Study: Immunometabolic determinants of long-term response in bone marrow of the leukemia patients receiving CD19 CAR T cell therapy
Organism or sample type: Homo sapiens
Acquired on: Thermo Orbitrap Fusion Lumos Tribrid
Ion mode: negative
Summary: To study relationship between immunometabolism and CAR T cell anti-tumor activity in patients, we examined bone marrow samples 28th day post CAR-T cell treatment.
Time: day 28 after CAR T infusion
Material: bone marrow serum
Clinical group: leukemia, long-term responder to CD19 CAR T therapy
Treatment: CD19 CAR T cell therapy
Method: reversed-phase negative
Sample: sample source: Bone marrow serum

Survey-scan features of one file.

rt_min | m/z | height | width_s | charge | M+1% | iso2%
0.04 | 404.8465 | 7.6e5 | 4 | - | - | -
0.04 | 708.6579 | 7.3e5 | 3 | 1 | 31 | -
0.04 | 105.9359 | 5.6e5 | 7 | - | - | -
0.04 | 780.5878 | 4.0e5 | 2 | 1 | 43 | -
0.04 | 474.7811 | 3.8e5 | 3 | - | - | -
0.04 | 597.7217 | 2.5e5 | 5 | 1 | 50 | -
0.04 | 706.6620 | 2.5e5 | 3 | - | - | -
0.04 | 561.7311 | 2.3e5 | 3 | - | - | -
0.04 | 475.7801 | 2.1e5 | 3 | - | - | -
0.04 | 336.8397 | 2.0e5 | 3 | - | - | -
0.04 | 707.6607 | 2.0e5 | 3 | - | - | -
0.04 | 654.6786 | 1.9e5 | 3 | - | - | -
0.05 | 123.9464 | 1.3e6 | 7 | - | - | -
0.05 | 562.7270 | 9.9e5 | 3 | 1 | 24 | 25
0.05 | 466.8170 | 4.7e5 | 4 | - | - | -
0.05 | 414.8017 | 4.4e5 | 4 | - | - | -
0.05 | 343.8703 | 3.4e5 | 11 | - | - | -
0.05 | 342.8713 | 3.3e5 | 10 | - | - | -
0.05 | 472.7607 | 3.2e5 | 4 | - | - | -
0.05 | 415.8007 | 3.2e5 | 4 | - | - | -
0.05 | 618.7647 | 2.8e5 | 4 | - | - | -
0.05 | 560.7316 | 2.8e5 | 3 | - | - | -
0.05 | 384.8458 | 2.1e5 | 3 | - | - | -
0.06 | 326.8302 | 1.3e6 | 7 | 1 | 11 | 32
0.06 | 318.8676 | 3.3e5 | 11 | - | - | -
0.06 | 408.8232 | 3.2e5 | 7 | - | - | -
0.06 | 472.8338 | 2.8e5 | 7 | - | - | -
0.06 | 348.8435 | 2.5e5 | 12 | 1 | 26 | -
0.08 | 599.7175 | 9.0e5 | 7 | 1 | 22 | 27
0.08 | 136.9098 | 7.0e5 | 12 | - | - | -
0.08 | 521.7738 | 6.3e5 | 10 | 1 | 15 | -
0.08 | 258.9158 | 5.2e5 | 13 | - | - | -
0.08 | 320.8866 | 5.0e5 | 10 | - | - | -
0.08 | 451.7914 | 2.7e5 | 9 | - | - | -
0.08 | 418.7961 | 2.7e5 | 9 | - | - | -
0.08 | 362.7838 | 2.2e5 | 5 | - | - | -
0.08 | 656.7155 | 2.2e5 | 8 | 1 | 27 | -
0.08 | 138.9069 | 2.2e5 | 13 | - | - | -
0.08 | 412.8544 | 2.1e5 | 15 | - | - | -
0.08 | 298.8352 | 2.0e5 | 6 | - | - | -
0.09 | 180.8997 | 1.1e6 | 12 | - | - | -
0.09 | 182.8967 | 3.5e5 | 12 | - | - | -
0.09 | 192.9288 | 3.3e5 | 47 | - | - | -
0.09 | 667.7050 | 3.0e5 | 7 | 1 | 24 | 28
0.09 | 346.8664 | 2.3e5 | 46 | - | - | -
0.09 | 607.7249 | 2.2e5 | 11 | 1 | 28 | -
0.10 | 494.7904 | 2.3e5 | 11 | - | - | -
0.11 | 466.7948 | 3.3e5 | 10 | 1 | 18 | -
0.11 | 420.7901 | 2.5e5 | 11 | - | - | -
0.14 | 132.8679 | 1.2e6 | 9 | - | - | -
0.14 | 134.8654 | 9.8e5 | 9 | - | - | -
0.14 | 305.8609 | 4.7e5 | 15 | - | - | -
0.14 | 375.8434 | 4.4e5 | 20 | - | - | -
0.14 | 290.8538 | 4.2e5 | 17 | 1 | 16 | -
0.14 | 297.8274 | 2.9e5 | 16 | - | - | -
0.14 | 136.8629 | 2.9e5 | 10 | - | - | -
0.14 | 170.8709 | 2.3e5 | 14 | - | - | -
0.14 | 126.8810 | 2.2e5 | 11 | - | - | -
0.14 | 385.8332 | 2.0e5 | 17 | - | - | -
0.14 | 263.8660 | 2.0e5 | 16 | - | - | -
0.15 | 370.7914 | 2.0e5 | 21 | - | - | -
0.17 | 159.8939 | 2.0e5 | 51 | - | - | -
0.18 | 498.7841 | 8.3e5 | 17 | - | - | -
0.19 | 461.7947 | 5.0e5 | 19 | 1 | 21 | 28
0.21 | 162.8935 | 3.1e5 | 51 | - | - | -
0.21 | 469.7814 | 3.5e5 | 30 | - | - | -
0.21 | 407.7816 | 3.0e5 | 21 | - | - | -
0.21 | 500.7836 | 2.6e5 | 40 | - | - | -
0.22 | 178.9779 | 4.5e5 | 44 | - | - | -
0.22 | 160.8928 | 2.0e5 | 51 | - | - | -
0.23 | 180.9735 | 5.6e5 | 45 | - | - | -
0.26 | 118.9269 | 3.0e5 | 11 | - | - | -
0.26 | 190.8885 | 2.2e5 | 50 | - | - | -
0.27 | 163.9414 | 2.5e5 | 46 | - | - | -
0.33 | 225.8974 | 1.3e6 | 43 | - | - | -
0.33 | 233.9309 | 6.2e5 | 46 | - | - | -
0.33 | 356.8306 | 3.5e5 | 38 | - | - | -
0.33 | 378.7785 | 3.2e5 | 37 | - | - | -
0.34 | 114.9342 | 5.2e5 | 47 | - | - | -
0.38 | 117.9286 | 1.3e6 | 47 | - | - | -
0.38 | 129.9364 | 8.7e5 | 35 | - | - | -
0.38 | 309.8566 | 4.0e5 | 42 | - | - | -
0.38 | 350.8585 | 3.0e5 | 40 | - | - | -
0.38 | 197.9025 | 2.8e5 | 43 | - | - | -
0.39 | 209.9268 | 4.2e5 | 45 | - | - | -
0.39 | 118.9269 | 3.4e5 | 36 | - | - | -
0.39 | 216.8537 | 2.6e5 | 41 | - | - | -
0.39 | 227.8945 | 4.2e5 | 43 | - | - | -
0.42 | 236.9290 | 4.2e5 | 46 | - | - | -
0.43 | 261.8509 | 1.1e6 | 40 | - | - | -
0.43 | 173.9262 | 6.9e5 | 34 | - | - | -
0.44 | 239.9030 | 1.2e6 | 45 | - | - | -
0.46 | 101.9411 | 6.5e5 | 44 | - | - | -
0.47 | 420.8415 | 4.6e5 | 39 | - | - | -
0.47 | 135.9021 | 4.3e5 | 42 | - | - | -
0.47 | 163.8975 | 2.0e5 | 33 | - | - | -
0.52 | 285.9085 | 4.0e5 | 46 | - | - | -
0.52 | 329.8386 | 2.0e5 | 36 | - | - | -
0.53 | 119.9075 | 2.6e5 | 31 | - | - | -
0.53 | 313.8688 | 2.1e5 | 40 | - | - | -
0.60 | 151.0708 | 5.1e5 | 53 | - | - | -
0.65 | 121.0444 | 3.0e5 | 53 | - | - | -
0.66 | 144.9235 | 8.0e5 | 46 | - | - | -
0.66 | 196.9412 | 7.2e5 | 51 | - | - | -
0.71 | 206.9727 | 6.2e5 | 40 | - | - | -
0.72 | 315.8640 | 1.1e6 | 42 | 1 | 10 | -
0.72 | 100.9337 | 8.9e5 | 38 | - | - | -
0.72 | 197.9403 | 6.7e5 | 51 | - | - | -
0.72 | 224.8613 | 5.6e5 | 42 | - | - | -
0.72 | 200.9332 | 5.1e5 | 51 | - | - | -
0.72 | 248.9188 | 4.1e5 | 45 | - | - | -
0.72 | 134.8947 | 4.1e5 | 33 | - | - | -
0.72 | 142.9466 | 4.0e5 | 51 | - | - | -
0.72 | 383.8515 | 3.3e5 | 37 | - | - | -
0.72 | 202.9133 | 2.7e5 | 42 | - | - | -
0.72 | 278.8741 | 2.3e5 | 42 | - | - | -
0.73 | 170.9416 | 1.3e6 | 51 | - | - | -
0.73 | 172.9372 | 1.2e6 | 51 | - | - | -
0.73 | 215.8685 | 7.1e5 | 40 | - | - | -
0.73 | 114.9517 | 6.8e5 | 52 | - | - | -
0.73 | 217.8656 | 4.6e5 | 38 | - | - | -
0.73 | 205.8397 | 4.6e5 | 19 | - | - | -
0.73 | 199.9363 | 4.5e5 | 51 | - | - | -
0.73 | 207.8368 | 4.3e5 | 19 | - | - | -
0.73 | 125.8732 | 2.7e5 | 38 | - | - | -
0.73 | 188.9077 | 2.6e5 | 44 | - | - | -
0.73 | 154.9466 | 2.5e5 | 51 | - | - | -
0.73 | 157.8631 | 2.0e5 | 38 | - | - | -
0.82 | 466.8343 | 3.3e5 | 5 | 1 | 25 | 23
0.82 | 304.9090 | 2.6e5 | 5 | 1 | 27 | -
0.82 | 230.9089 | 5.0e5 | 5 | - | - | -
0.82 | 148.9498 | 4.4e5 | 6 | 1 | 14 | 46
0.82 | 229.8743 | 2.6e5 | 44 | - | - | -
0.82 | 314.9143 | 2.0e5 | 5 | - | - | -
0.84 | 389.8865 | 5.0e5 | 5 | 1 | 33 | 26
0.84 | 328.8944 | 4.2e5 | 6 | 1 | 10 | -
0.84 | 429.8445 | 3.5e5 | 5 | - | - | -
0.84 | 246.9597 | 3.2e5 | 5 | 1 | 27 | -
0.85 | 312.9170 | 1.0e6 | 5 | 1 | 24 | -
0.85 | 402.9170 | 5.4e5 | 4 | 1 | 38 | 27
0.85 | 405.8643 | 3.5e5 | 5 | 1 | 19 | 13
0.85 | 114.9888 | 3.1e5 | 6 | - | - | -
0.85 | 306.9092 | 2.9e5 | 6 | - | - | -
0.85 | 262.9300 | 2.8e5 | 4 | 1 | 23 | 58
0.85 | 246.8865 | 2.5e5 | 6 | - | - | -
0.86 | 146.9612 | 3.7e5 | 7 | - | - | -
0.86 | 457.8743 | 2.7e5 | 5 | - | - | -
0.87 | 115.9208 | 1.4e6 | 36 | 1 | 12 | -
0.87 | 343.8936 | 5.3e5 | 6 | - | - | -
0.87 | 356.9239 | 3.7e5 | 4 | - | - | -
0.87 | 340.9464 | 3.7e5 | 5 | 1 | 32 | 25
0.87 | 380.9043 | 3.1e5 | 5 | 1 | 26 | -
0.88 | 242.9435 | 8.4e5 | 3 | - | - | -
0.88 | 132.9235 | 8.1e5 | 30 | - | - | -
0.88 | 408.9341 | 5.6e5 | 2 | - | - | -
0.88 | 476.9214 | 5.5e5 | 2 | - | - | -
0.88 | 411.8813 | 4.5e5 | 2 | - | - | -
0.88 | 424.9118 | 3.4e5 | 2 | - | - | -
0.88 | 303.9135 | 2.2e5 | 12 | - | - | -
0.89 | 371.9009 | 1.3e6 | 3 | - | - | -
0.89 | 507.8759 | 1.2e6 | 3 | 1 | 14 | -
0.89 | 439.8888 | 1.2e6 | 3 | - | - | -
0.89 | 378.9180 | 1.2e6 | 3 | - | - | -
0.89 | 402.8990 | 1.1e6 | 3 | - | - | -
0.89 | 470.8866 | 1.1e6 | 3 | - | - | -
0.89 | 446.9058 | 1.1e6 | 5 | - | - | -
0.89 | 538.8748 | 1.0e6 | 2 | - | - | -
0.89 | 365.8855 | 6.7e5 | 9 | - | - | -
0.89 | 310.9312 | 5.6e5 | 3 | - | - | -
0.89 | 396.8913 | 4.4e5 | 5 | - | - | -
0.89 | 680.8832 | 3.2e5 | 4 | - | - | -
0.89 | 184.9160 | 3.1e5 | 2 | - | - | -
0.89 | 530.8664 | 2.3e5 | 3 | - | - | -
0.89 | 152.1169 | 2.2e5 | 51 | - | - | -
0.90 | 514.8930 | 1.3e6 | 3 | - | - | -
0.90 | 582.8805 | 1.2e6 | 4 | - | - | -
0.90 | 718.8552 | 1.2e6 | 4 | - | - | -
0.90 | 650.8681 | 1.1e6 | 4 | 1 | 29 | -
0.90 | 854.8298 | 8.1e5 | 4 | - | - | -
0.90 | 643.8515 | 7.7e5 | 3 | - | - | -
0.90 | 575.8635 | 6.8e5 | 3 | - | - | -
0.90 | 342.8727 | 6.3e5 | 3 | - | - | -
0.90 | 478.8479 | 6.1e5 | 2 | - | - | -
0.90 | 410.8607 | 6.0e5 | 3 | - | - | -
0.90 | 711.8383 | 5.7e5 | 4 | - | - | -
0.90 | 394.8908 | 5.5e5 | 5 | - | - | -
0.90 | 546.8354 | 4.9e5 | 4 | - | - | -
0.90 | 614.8236 | 4.5e5 | 3 | - | - | -
0.90 | 501.8627 | 3.8e5 | 4 | - | - | -
0.90 | 716.8417 | 3.5e5 | 4 | - | - | -
0.90 | 666.8421 | 3.2e5 | 3 | - | - | -
0.90 | 682.8105 | 3.1e5 | 4 | - | - | -
0.90 | 648.8530 | 3.0e5 | 5 | - | - | -
0.90 | 637.8384 | 2.9e5 | 2 | - | - | -
0.90 | 598.8544 | 2.8e5 | 5 | - | - | -
0.90 | 433.8749 | 2.8e5 | 3 | - | - | -
0.90 | 847.8106 | 2.8e5 | 5 | - | - | -
0.90 | 569.8502 | 2.8e5 | 2 | - | - | -
0.90 | 764.8459 | 2.7e5 | 2 | - | - | -
0.90 | 818.7857 | 2.5e5 | 3 | - | - | -
